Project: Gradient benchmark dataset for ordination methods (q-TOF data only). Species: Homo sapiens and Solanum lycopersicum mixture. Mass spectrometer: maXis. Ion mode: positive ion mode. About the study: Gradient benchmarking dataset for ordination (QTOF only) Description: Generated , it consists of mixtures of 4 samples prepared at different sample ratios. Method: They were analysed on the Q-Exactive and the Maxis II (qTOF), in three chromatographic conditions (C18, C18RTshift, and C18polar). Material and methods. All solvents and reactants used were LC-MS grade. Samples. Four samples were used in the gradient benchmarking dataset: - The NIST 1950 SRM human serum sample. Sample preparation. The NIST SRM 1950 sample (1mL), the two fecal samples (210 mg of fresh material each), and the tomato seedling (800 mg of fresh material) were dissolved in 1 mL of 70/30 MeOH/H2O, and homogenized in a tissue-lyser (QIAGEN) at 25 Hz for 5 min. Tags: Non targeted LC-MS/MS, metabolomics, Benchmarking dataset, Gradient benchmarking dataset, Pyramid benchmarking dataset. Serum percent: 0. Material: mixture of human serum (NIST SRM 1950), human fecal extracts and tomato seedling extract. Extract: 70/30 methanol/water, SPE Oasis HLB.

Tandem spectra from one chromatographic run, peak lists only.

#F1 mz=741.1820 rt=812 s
{"peakList": [[299.062,1.000],[359.029,0.542],[167.054,0.397],[239.094,0.346],[225.041,0.313],[300.062,0.267],[281.050,0.194],[149.043,0.190],[344.975,0.181],[415.036,0.181],[360.031,0.172],[355.069,0.166],[262.251,0.130],[301.060,0.120]]}

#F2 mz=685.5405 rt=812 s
{"peakList": [[331.261,1.000],[575.499,0.994],[683.546,0.538],[121.100,0.272],[570.449,0.240],[242.198,0.227],[576.501,0.216],[313.268,0.200],[175.134,0.188],[667.556,0.188],[109.099,0.187],[150.134,0.183],[81.069,0.181],[184.071,0.170]]}

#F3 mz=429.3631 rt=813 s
{"peakList": [[165.091,1.000],[177.091,0.384],[191.105,0.336],[205.121,0.288],[149.095,0.250],[163.111,0.206],[219.136,0.134],[166.095,0.125],[201.126,0.107],[203.106,0.086],[233.150,0.071],[204.117,0.062],[303.230,0.061],[191.137,0.058]]}

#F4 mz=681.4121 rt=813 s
{"peakList": [[513.240,1.000],[569.305,0.744],[537.276,0.438],[625.368,0.379],[570.305,0.310],[481.215,0.306],[514.238,0.288],[593.336,0.261],[591.368,0.241],[425.152,0.236],[535.295,0.214],[439.199,0.178],[569.458,0.161],[259.202,0.157]]}

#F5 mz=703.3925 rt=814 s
{"peakList": [[671.387,1.000],[672.384,0.552],[645.367,0.306],[689.390,0.230],[228.151,0.225],[497.279,0.175],[685.406,0.149],[184.070,0.133],[575.505,0.119],[673.379,0.114],[647.351,0.079],[701.444,0.079],[701.546,0.078],[501.235,0.075]]}

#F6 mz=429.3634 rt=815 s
{"peakList": [[165.090,1.000],[177.091,0.248],[205.121,0.230],[191.106,0.220],[163.110,0.160],[149.095,0.130],[219.137,0.097],[429.369,0.081],[175.111,0.078],[166.094,0.073],[187.112,0.059],[233.153,0.052],[201.124,0.042],[137.094,0.039]]}

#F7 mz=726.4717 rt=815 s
{"peakList": [[685.432,1.000],[686.435,0.620],[569.302,0.433],[625.362,0.300],[513.238,0.218],[552.332,0.202],[681.432,0.172],[496.273,0.166],[626.363,0.149],[682.428,0.133],[611.465,0.131],[608.389,0.122],[514.241,0.121],[495.272,0.117]]}

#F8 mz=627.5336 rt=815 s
{"peakList": [[624.035,1.000],[109.100,0.476],[189.162,0.467],[187.145,0.451],[625.036,0.437],[149.132,0.431],[215.181,0.405],[373.236,0.397],[163.147,0.395],[133.100,0.317],[147.116,0.303],[135.116,0.293],[121.098,0.286],[95.082,0.284]]}

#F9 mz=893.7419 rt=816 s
{"peakList": [[429.372,1.000],[430.375,0.289],[165.090,0.286],[163.111,0.066],[205.121,0.046],[431.378,0.034],[166.093,0.032],[219.137,0.031],[303.229,0.031],[177.090,0.025],[191.107,0.025],[247.169,0.025],[411.362,0.024],[201.126,0.023]]}

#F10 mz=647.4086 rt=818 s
{"peakList": [[479.237,1.000],[535.300,1.000],[423.175,0.785],[591.359,0.645],[480.239,0.415],[536.304,0.366],[367.109,0.236],[592.373,0.223],[135.116,0.153],[187.145,0.148],[185.130,0.143],[109.097,0.141],[645.550,0.140],[171.109,0.138]]}

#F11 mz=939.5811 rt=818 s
{"peakList": [[659.364,1.000],[683.357,0.683],[660.365,0.504],[313.277,0.440],[683.412,0.346],[684.372,0.268],[576.513,0.223],[777.543,0.188],[314.275,0.164],[661.392,0.155],[87.040,0.141]]}

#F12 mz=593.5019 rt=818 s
{"peakList": [[313.271,1.000],[337.271,0.543],[575.498,0.149],[314.277,0.141],[263.234,0.113],[245.224,0.108],[338.276,0.088],[576.498,0.078],[239.236,0.077],[264.234,0.073],[257.246,0.068],[109.099,0.066],[95.083,0.065],[175.145,0.058]]}

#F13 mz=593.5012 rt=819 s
{"peakList": [[313.273,1.000],[337.274,0.545],[314.278,0.220],[338.276,0.154],[263.237,0.132],[575.506,0.099],[109.100,0.090],[257.248,0.065],[576.504,0.061],[95.084,0.054],[239.236,0.053],[133.102,0.053],[147.116,0.048],[245.227,0.044]]}

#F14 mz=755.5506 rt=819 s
{"peakList": [[313.274,1.000],[337.273,0.816],[575.501,0.313],[314.276,0.203],[338.277,0.184],[245.225,0.098],[576.504,0.097],[263.233,0.095],[239.233,0.074],[95.084,0.066],[257.251,0.063],[240.243,0.056],[407.274,0.053],[121.100,0.053]]}

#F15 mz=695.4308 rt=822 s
{"peakList": [[535.297,1.000],[591.359,0.697],[647.425,0.568],[592.362,0.356],[479.233,0.352],[536.302,0.251],[648.424,0.235],[423.173,0.200],[480.234,0.188],[453.178,0.162],[509.247,0.148],[161.132,0.087],[455.206,0.082],[593.369,0.082]]}

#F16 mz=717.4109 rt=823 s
{"peakList": [[669.403,1.000],[702.402,0.881],[670.409,0.511],[703.403,0.454],[497.279,0.228],[402.285,0.138],[687.410,0.128],[671.405,0.119],[481.246,0.118],[704.409,0.091],[688.425,0.087],[416.308,0.086],[514.243,0.075],[403.287,0.072]]}

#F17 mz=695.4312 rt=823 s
{"peakList": [[535.298,1.000],[591.361,0.921],[647.420,0.489],[479.234,0.376],[536.302,0.365],[592.360,0.359],[648.426,0.250],[509.242,0.178],[480.240,0.171],[423.174,0.161],[403.205,0.124],[453.184,0.104],[565.308,0.091],[537.311,0.086]]}

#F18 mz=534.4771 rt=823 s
{"peakList": [[262.253,1.000],[282.279,0.276],[251.256,0.156],[250.251,0.151],[280.267,0.094],[263.249,0.093],[363.172,0.071],[150.133,0.065],[165.053,0.064],[404.812,0.055],[109.097,0.051]]}

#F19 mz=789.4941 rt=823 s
{"peakList": [[184.072,1.000],[787.543,0.595],[533.268,0.405],[511.290,0.384],[613.476,0.231],[681.469,0.175],[534.284,0.142],[117.092,0.137],[648.430,0.126],[151.114,0.119],[512.305,0.111]]}

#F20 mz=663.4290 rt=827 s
{"peakList": [[495.268,1.000],[551.328,0.549],[496.268,0.302],[439.205,0.295],[607.385,0.233],[552.329,0.175],[383.140,0.126],[497.277,0.088],[608.388,0.080],[553.352,0.060],[147.109,0.060],[131.086,0.057],[440.204,0.048],[209.074,0.044]]}

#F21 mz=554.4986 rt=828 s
{"peakList": [[262.253,1.000],[280.264,0.293],[263.257,0.199],[256.264,0.150],[298.275,0.149],[250.259,0.126],[281.266,0.091],[536.501,0.086],[233.228,0.067],[251.247,0.061],[518.504,0.058],[193.081,0.051],[537.512,0.046],[551.631,0.046]]}

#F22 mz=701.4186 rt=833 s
{"peakList": [[575.502,1.000],[699.536,0.529],[671.376,0.408],[123.041,0.398],[205.130,0.342],[228.146,0.318],[367.227,0.311],[109.067,0.301],[163.067,0.297],[179.069,0.291],[241.050,0.291],[209.072,0.270],[672.354,0.270]]}

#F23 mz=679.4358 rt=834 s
{"peakList": [[549.312,1.000],[605.375,0.681],[493.250,0.541],[661.440,0.411],[550.315,0.288],[606.378,0.249],[495.265,0.219],[662.440,0.180],[437.188,0.178],[494.254,0.165],[551.324,0.161],[511.260,0.119],[607.386,0.089],[439.204,0.077]]}

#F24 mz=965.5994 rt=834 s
{"peakList": [[681.343,1.000],[687.391,0.569],[682.350,0.491],[342.312,0.449]]}

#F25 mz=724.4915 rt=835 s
{"peakList": [[605.377,1.000],[495.264,0.793],[549.313,0.707],[567.324,0.693],[661.437,0.665],[623.384,0.578],[551.328,0.512],[680.449,0.468],[679.447,0.411],[607.393,0.389],[511.257,0.365],[662.438,0.327],[685.434,0.325],[439.206,0.320]]}

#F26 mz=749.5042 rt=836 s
{"peakList": [[493.284,1.000],[497.307,0.610],[277.181,0.592],[498.308,0.437],[494.268,0.357],[137.057,0.274],[249.183,0.274],[495.283,0.259],[351.218,0.231],[589.465,0.230],[187.110,0.217],[575.498,0.217],[278.179,0.215],[295.174,0.191]]}

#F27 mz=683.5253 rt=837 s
{"peakList": [[496.270,1.000],[550.317,0.947],[512.267,0.932],[513.253,0.730],[575.510,0.726],[606.388,0.722],[493.245,0.692],[440.202,0.601],[568.326,0.566],[456.200,0.547],[147.117,0.532],[511.262,0.498],[439.201,0.464],[624.391,0.464]]}

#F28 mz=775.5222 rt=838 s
{"peakList": [[775.533,1.000],[495.294,0.173],[521.329,0.101],[123.118,0.050],[651.457,0.046],[251.089,0.040],[209.076,0.040],[519.294,0.038],[311.257,0.038],[496.297,0.038],[137.060,0.036],[333.240,0.034],[133.099,0.034],[521.186,0.034]]}

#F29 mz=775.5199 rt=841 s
{"peakList": [[497.308,1.000],[519.290,0.490],[498.316,0.292],[520.296,0.251],[239.237,0.128],[335.260,0.097],[493.276,0.093],[127.039,0.077],[521.300,0.071],[277.175,0.070],[145.052,0.069],[313.274,0.069],[499.324,0.068],[337.268,0.065]]}

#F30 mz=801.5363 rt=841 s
{"peakList": [[801.548,1.000],[521.309,0.219],[631.483,0.061],[522.305,0.056],[519.291,0.044],[263.233,0.040],[193.087,0.035],[313.270,0.035],[523.329,0.035],[337.268,0.032],[165.052,0.031],[304.271,0.031],[261.229,0.031]]}
